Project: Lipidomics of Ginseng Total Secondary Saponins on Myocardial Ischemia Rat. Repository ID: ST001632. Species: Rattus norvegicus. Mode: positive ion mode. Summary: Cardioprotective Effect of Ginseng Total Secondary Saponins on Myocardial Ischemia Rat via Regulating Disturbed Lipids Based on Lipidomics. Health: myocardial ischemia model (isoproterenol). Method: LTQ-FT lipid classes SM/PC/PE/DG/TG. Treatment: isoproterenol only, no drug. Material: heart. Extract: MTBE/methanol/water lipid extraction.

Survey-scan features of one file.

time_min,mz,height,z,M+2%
11.79,814.577,1.2e5,1,-
11.79,826.535,6.6e4,-,-
11.81,780.553,7.7e5,1,15
11.82,678.507,5.1e4,-,-
11.84,804.553,5.4e5,1,12
11.85,854.568,1.2e6,1,15
11.88,896.540,1.1e5,1,-
11.88,879.514,4.9e4,1,-
11.88,599.503,3.6e4,-,-
11.88,788.580,2.5e4,-,-
11.90,788.543,1.1e5,-,-
11.91,830.568,1.8e6,1,14
11.91,754.537,2.0e5,-,-
11.91,852.550,5.9e4,1,-
11.91,415.284,4.7e4,-,-
11.94,793.598,1.7e4,-,-
11.94,696.537,1.2e4,-,-
11.96,876.559,1.1e5,-,-
11.96,689.559,5.2e4,-,-
11.97,730.538,1.9e5,1,10
11.99,780.553,5.1e5,1,11
11.99,852.560,6.8e4,-,-
11.99,792.553,4.3e4,-,-
12.02,788.521,2.2e5,1,-
12.03,756.553,6.6e5,1,10
12.03,902.575,1.1e5,1,-
12.05,806.568,3.8e6,1,13
12.05,832.585,1.4e5,1,-
12.05,878.575,1.1e5,-,-
12.05,403.284,1.1e5,-,-
12.05,828.550,5.9e4,-,-
12.09,782.568,3.8e6,1,11
12.09,804.550,8.3e4,1,-
12.11,768.553,9.9e4,-,-
12.12,764.542,8.7e4,-,-
12.17,806.568,3.3e6,1,13
12.17,744.553,1.1e5,1,-
12.17,403.284,9.3e4,2,-
12.18,703.574,2.3e6,1,10
12.20,740.522,2.6e5,1,-
12.23,832.584,5.9e5,1,16
12.23,706.537,2.3e5,1,-
12.24,729.590,2.1e5,1,-
12.24,792.589,4.0e4,-,-
12.26,732.553,4.2e5,1,-
12.26,764.522,2.9e5,1,-
12.27,904.590,2.5e5,1,-
12.30,782.568,5.3e6,1,11
12.35,790.536,9.6e4,-,-
12.36,758.568,4.0e6,1,13
12.38,808.584,5.9e5,1,15
12.42,784.584,3.7e6,1,11
12.42,740.522,3.8e5,1,-
12.42,720.553,6.2e4,-,-
12.47,716.522,6.1e5,1,-
12.47,766.537,5.4e5,1,-
12.47,796.584,5.0e5,1,-
12.47,746.568,1.4e5,-,-
12.51,768.589,5.5e5,1,-
12.53,834.599,3.0e6,1,13
12.53,742.537,3.6e5,1,-
12.53,417.300,8.1e4,-,-
12.54,772.584,4.4e5,1,-
12.56,794.605,2.8e5,1,-
12.56,744.589,2.4e5,-,-
12.59,734.568,2.9e6,1,10
12.59,731.605,5.6e5,1,-
12.62,836.616,2.7e5,1,-
12.63,760.584,2.5e6,1,12
12.66,810.599,5.4e6,1,13
12.66,792.553,5.7e5,1,-
12.66,405.300,1.6e5,-,-
12.68,811.552,5.8e4,-,-
12.72,786.599,7.1e6,1,10
12.72,787.645,3.6e4,-,-
12.74,787.633,3.1e4,-,-
12.77,786.654,5.0e4,-,-
12.80,634.540,4.3e5,1,-
12.80,836.616,1.8e5,-,-
12.81,768.553,2.1e6,1,12
12.81,812.616,7.3e5,1,10
12.84,824.615,2.7e5,1,-
12.84,720.589,2.5e5,1,-
12.84,774.599,2.2e5,-,-
12.87,744.553,1.4e6,1,11
12.87,796.621,1.5e5,-,-
12.89,838.631,9.9e5,1,15
12.89,746.605,9.2e5,1,6
12.89,800.615,4.1e5,1,-
12.89,794.569,2.7e5,1,-
12.90,770.569,9.3e4,-,-
12.90,772.621,8.9e4,-,-
12.90,782.569,8.1e4,-,-
12.93,762.600,1.5e6,1,10
12.96,796.584,2.9e5,1,-
12.96,789.587,8.1e4,-,-
12.96,788.566,7.8e4,1,-
12.99,788.614,6.1e6,1,12
13.01,759.637,9.5e5,1,12
13.02,811.668,9.3e5,1,14
13.02,814.631,6.8e5,1,12
13.04,840.647,9.8e4,-,-
13.05,785.652,7.6e5,1,10
13.05,636.556,5.7e5,1,-
13.05,644.560,2.0e5,-,-
13.05,566.550,1.4e5,-,-
13.05,824.651,6.8e4,-,-
13.08,746.569,7.4e5,1,12
13.08,592.566,1.1e5,-,-
13.08,866.663,9.1e4,-,-
13.08,776.614,8.4e4,-,-
13.10,686.571,1.2e5,-,-
13.10,761.652,7.0e4,-,-
13.10,772.585,5.5e4,-,-
13.11,802.631,2.2e5,1,-
13.14,748.620,2.0e5,1,-
13.14,680.512,2.3e4,-,-
13.16,773.652,4.7e5,1,-
13.16,774.637,6.0e4,-,-
13.17,680.479,1.7e6,1,11
13.17,663.453,6.6e5,1,8
13.17,723.510,1.2e5,1,-
13.19,799.668,5.6e5,1,11
13.19,731.490,1.2e5,-,-
13.19,679.511,9.5e4,-,-
13.20,688.586,9.6e4,-,-
13.20,652.551,4.0e4,-,-
13.23,683.500,1.7e5,1,-
13.25,662.571,1.6e6,1,8
13.25,790.631,1.9e5,1,-
13.25,667.526,1.7e5,1,-
13.26,946.718,9.7e4,-,-
13.26,704.582,9.2e4,-,-
13.28,816.647,2.2e5,1,-
13.28,612.556,1.8e5,-,-
13.28,596.561,8.0e4,-,-
13.31,813.683,2.3e6,1,14
13.31,638.571,4.7e5,1,-
13.31,659.501,6.2e4,-,-
13.32,787.667,2.3e6,1,13
13.32,868.679,1.2e5,-,-
13.32,842.662,1.0e5,1,-
13.32,809.650,6.9e4,1,-
13.32,406.842,6.6e4,2,-
13.35,758.569,3.3e4,-,-
13.37,835.665,7.4e4,1,-
13.38,594.582,1.1e5,-,-
13.38,576.571,4.2e4,-,-
13.38,782.569,2.8e4,-,-
13.38,774.599,2.7e4,-,-
13.40,646.613,1.7e5,1,-
13.40,669.522,3.0e4,-,-
13.41,620.597,1.1e5,1,-
13.41,648.592,9.6e4,1,-
13.43,960.734,3.4e4,-,-
13.43,760.585,2.0e4,-,-
13.44,690.602,5.5e4,-,-
13.44,674.607,3.9e4,-,-
13.44,789.684,3.2e4,-,-
13.44,815.702,3.2e4,-,-
13.47,654.566,3.3e4,-,-
13.49,827.699,9.1e4,1,-
13.50,801.683,1.1e6,1,11
13.50,680.582,1.9e5,1,-
13.50,823.666,8.4e4,1,-
13.50,701.511,3.8e4,-,-
13.52,706.597,9.8e4,1,-
13.56,727.565,1.4e5,1,-
13.56,749.547,6.4e4,-,-
13.56,620.560,5.8e4,-,-
13.56,765.521,5.6e4,1,-
13.56,598.576,4.1e4,-,-
13.58,744.591,7.7e5,1,12
13.58,634.613,1.2e5,1,-
13.58,894.694,4.2e4,-,-
13.58,624.592,3.7e4,-,-
13.58,793.599,3.5e4,-,-
13.58,818.662,2.7e4,-,-
13.58,701.493,2.7e4,-,-
13.59,974.750,1.2e5,1,-
13.59,640.587,7.3e4,-,-
13.59,844.678,3.9e4,-,-
13.59,645.542,3.5e4,-,-
13.61,809.621,3.8e4,1,-
13.61,814.578,3.1e4,-,-
13.61,666.602,2.8e4,-,-
13.62,696.537,1.6e4,-,-
13.65,870.694,7.5e4,1,-
13.65,841.715,5.6e4,1,-
13.69,815.698,2.1e6,1,13
13.69,837.681,1.6e5,1,18
13.69,407.849,5.8e4,2,-
13.70,853.655,4.6e4,1,-
13.72,644.595,3.4e4,-,-
13.73,648.628,3.2e5,1,12
13.73,622.613,1.5e5,1,-
13.73,686.584,1.7e4,-,-
13.75,630.618,8.4e4,1,-
13.75,670.610,6.0e4,1,-
13.75,844.680,5.0e4,1,-
13.75,812.697,3.8e4,1,-
13.75,842.666,2.3e4,-,-
13.76,828.646,1.5e4,-,-
13.78,846.615,5.8e4,1,-
13.79,703.526,3.4e4,-,-
13.79,656.582,2.4e4,-,-
13.81,682.597,1.5e5,1,-
13.82,708.613,1.0e5,1,-
13.82,729.543,2.7e4,-,-
13.82,810.624,1.4e4,-,-
13.82,817.718,1.2e4,-,-
13.84,643.506,5.7e4,-,-
13.85,829.715,1.5e5,1,11
13.85,622.576,9.9e4,1,-
13.85,627.532,2.5e4,-,-
13.90,658.610,2.6e4,-,-
13.91,636.628,1.3e5,1,-
13.91,662.643,3.4e4,-,-
13.91,618.618,2.8e4,-,-
13.99,872.710,1.5e4,-,-
14.08,927.663,3.0e4,-,-
14.10,406.327,2.0e5,2,-
14.10,632.633,5.5e4,-,-
14.10,813.596,3.9e4,-,-
14.10,406.836,2.4e4,-,-
14.11,812.653,7.0e6,1,16
14.11,795.628,8.1e5,1,17
14.11,817.610,2.5e5,1,-
14.11,833.584,2.0e5,1,-
14.11,650.644,1.8e5,1,-
14.11,863.666,1.2e5,-,-
14.11,864.669,1.1e5,-,-
14.11,840.686,6.3e4,1,-
14.11,813.688,3.1e4,-,-
14.13,406.328,1.5e5,2,-
14.16,701.493,9.6e4,1,-
14.16,814.577,9.3e4,1,-
14.16,835.592,2.4e4,-,-
14.25,819.617,1.0e4,-,-
14.28,664.659,4.3e4,1,-
14.37,968.771,2.6e4,1,-
14.39,893.742,1.1e4,-,-
14.41,533.527,1.6e4,-,-
14.42,403.232,1.0e4,-,-
14.42,441.188,9.9e3,-,-
14.48,764.675,5.5e4,1,-
14.48,790.691,4.5e4,1,-
14.48,738.660,2.7e4,-,-
14.48,785.606,1.5e4,-,-
14.48,811.620,1.2e4,1,-
14.48,939.682,1.0e4,-,-
14.50,816.707,6.0e4,1,-
14.50,918.754,3.9e4,1,40
14.50,837.636,1.4e4,-,-
14.52,944.769,6.5e4,1,-
14.52,863.652,1.6e4,-,-
14.53,679.511,1.1e5,1,8
14.53,842.722,5.8e4,1,-
14.53,678.675,1.3e4,-,-
14.55,894.754,2.8e5,1,18
14.55,868.738,9.4e4,1,17
14.55,915.684,5.5e4,1,-
14.55,899.709,3.5e4,1,-
14.55,889.667,2.4e4,1,-
14.55,905.679,1.2e4,-,-
14.58,873.694,1.6e4,-,-
14.61,890.778,9.9e3,-,-
14.62,696.538,2.6e4,-,-
14.62,590.237,1.1e4,-,-
14.70,970.785,1.6e4,-,-
14.73,863.691,6.9e4,1,-
14.75,880.717,1.1e6,1,20
14.75,901.646,1.1e5,1,-
14.75,885.672,6.7e4,1,-
14.75,931.728,4.9e4,1,-
14.75,908.749,2.9e4,1,-
14.75,927.664,1.8e4,-,-
14.76,809.622,3.5e4,1,-
14.76,440.358,2.6e4,2,-
14.76,971.789,1.3e4,-,-
14.78,925.724,2.1e4,1,-
14.79,941.699,3.7e4,1,-
14.82,894.754,1.7e5,1,-
14.82,810.600,3.2e4,-,-
14.82,882.754,9.6e3,-,-
14.84,786.600,3.1e4,-,-
14.84,856.737,1.6e4,-,-
14.85,920.769,3.8e5,1,26
14.85,948.791,3.5e4,-,-
14.85,972.801,3.4e4,-,-
14.87,946.785,1.4e5,-,-
14.87,792.707,1.4e5,1,-
14.87,766.691,3.3e4,-,-
14.88,865.668,2.4e4,-,-
14.90,818.723,2.3e5,1,19
14.91,844.738,4.7e5,1,17
14.91,947.789,9.1e4,-,-
14.93,891.682,5.6e4,1,-
14.94,896.769,2.2e6,1,20
14.94,870.754,1.1e6,1,17
14.94,901.725,6.0e4,1,-
14.94,448.385,5.7e4,2,-
14.94,875.709,3.7e4,-,-
14.97,896.704,2.3e4,-,-
14.99,917.699,7.8e4,1,-
15.03,876.713,1.6e4,-,-
15.07,690.617,2.4e4,-,-
15.10,948.800,1.8e5,1,31
15.11,832.739,4.4e4,-,-
15.13,940.772,2.6e4,-,-
15.16,858.754,1.0e5,1,-
15.16,884.770,7.0e4,1,-
15.16,812.653,1.5e4,-,-
15.19,925.793,1.6e4,-,-
15.20,448.384,1.1e4,-,-
15.23,924.791,7.3e4,-,-
15.25,927.741,2.6e4,-,-
15.25,928.743,2.6e4,-,-
15.26,943.714,5.8e4,1,-
15.26,974.818,2.6e4,1,-
15.28,922.785,3.6e5,1,-
15.28,809.621,4.1e4,-,-
15.32,948.801,1.3e5,-,-
15.32,867.683,4.6e4,-,-
15.32,696.539,2.3e4,-,-
15.34,820.738,4.7e5,1,15
15.34,792.596,1.1e5,-,-
15.34,794.723,9.6e4,1,-
15.34,679.511,9.0e4,-,-
15.37,877.725,8.9e4,1,-
15.37,894.702,6.3e4,-,-
15.37,851.709,3.9e4,-,-
15.38,872.769,3.0e6,1,19
15.38,846.754,1.2e6,1,16
15.38,898.747,8.4e4,1,-
15.38,436.385,8.2e4,-,-
15.38,793.599,4.9e4,-,-
15.40,898.721,3.5e4,-,-
15.43,893.699,1.0e5,-,-
15.43,449.393,6.5e4,2,-
15.44,898.785,2.7e6,1,20
15.44,903.739,5.7e4,1,-
15.44,872.831,4.2e4,-,-
15.50,919.715,8.0e4,1,-
15.52,903.741,6.3e4,-,-
15.56,926.807,5.8e4,-,-
15.63,950.816,1.5e5,1,21
15.64,860.769,2.1e5,1,17
15.64,679.511,1.9e5,1,-
15.64,834.754,1.2e5,1,-
15.64,701.493,3.1e4,-,-
15.64,808.738,2.4e4,-,-
15.64,907.714,2.2e4,-,-
15.66,886.785,1.6e5,1,-
15.66,912.801,3.7e4,1,-
15.66,881.699,3.0e4,-,-
15.66,865.725,2.2e4,-,-
15.66,815.581,1.9e4,-,-
15.70,888.791,2.9e4,-,-
15.73,924.801,3.1e5,1,-
15.73,977.835,1.9e4,-,-
15.75,971.745,1.0e4,-,-
15.76,945.730,4.4e4,1,-
15.76,908.805,2.5e4,-,-
15.76,930.759,2.4e4,-,-
15.81,927.661,1.4e4,-,-
15.81,697.540,1.1e4,-,-
15.89,792.595,1.7e5,1,-
15.89,869.698,9.5e4,1,-
15.89,879.741,9.4e4,-,-
15.89,896.718,6.7e4,-,-
15.89,849.738,4.9e4,-,-
15.90,853.724,8.7e4,1,-
15.95,848.769,2.8e6,1,17
15.95,822.754,5.2e5,1,-
15.95,895.714,1.3e5,-,-
15.95,796.738,7.9e4,-,-
15.95,424.385,7.7e4,-,-
15.96,874.785,4.7e6,1,19
15.96,437.392,1.2e5,2,-
15.96,575.503,5.5e4,-,-
15.96,900.847,3.8e4,-,-
15.98,450.400,8.2e4,-,-
15.99,900.800,3.4e6,1,19
15.99,874.712,5.4e4,-,-
15.99,880.744,5.2e4,-,-
15.99,874.724,4.8e4,-,-
15.99,874.821,4.1e4,-,-
16.01,874.850,4.1e4,-,-
16.03,905.756,7.0e4,-,-
16.06,921.730,7.6e4,1,-
16.06,696.537,3.9e4,-,-
16.06,900.737,2.9e4,-,-
16.08,906.760,2.8e4,-,-
16.11,926.816,1.8e5,1,-
16.11,952.832,1.0e5,-,-
16.16,953.836,6.6e4,1,-
16.16,858.790,2.6e4,-,-
16.17,814.577,4.9e4,-,-
16.20,915.820,3.0e4,-,-
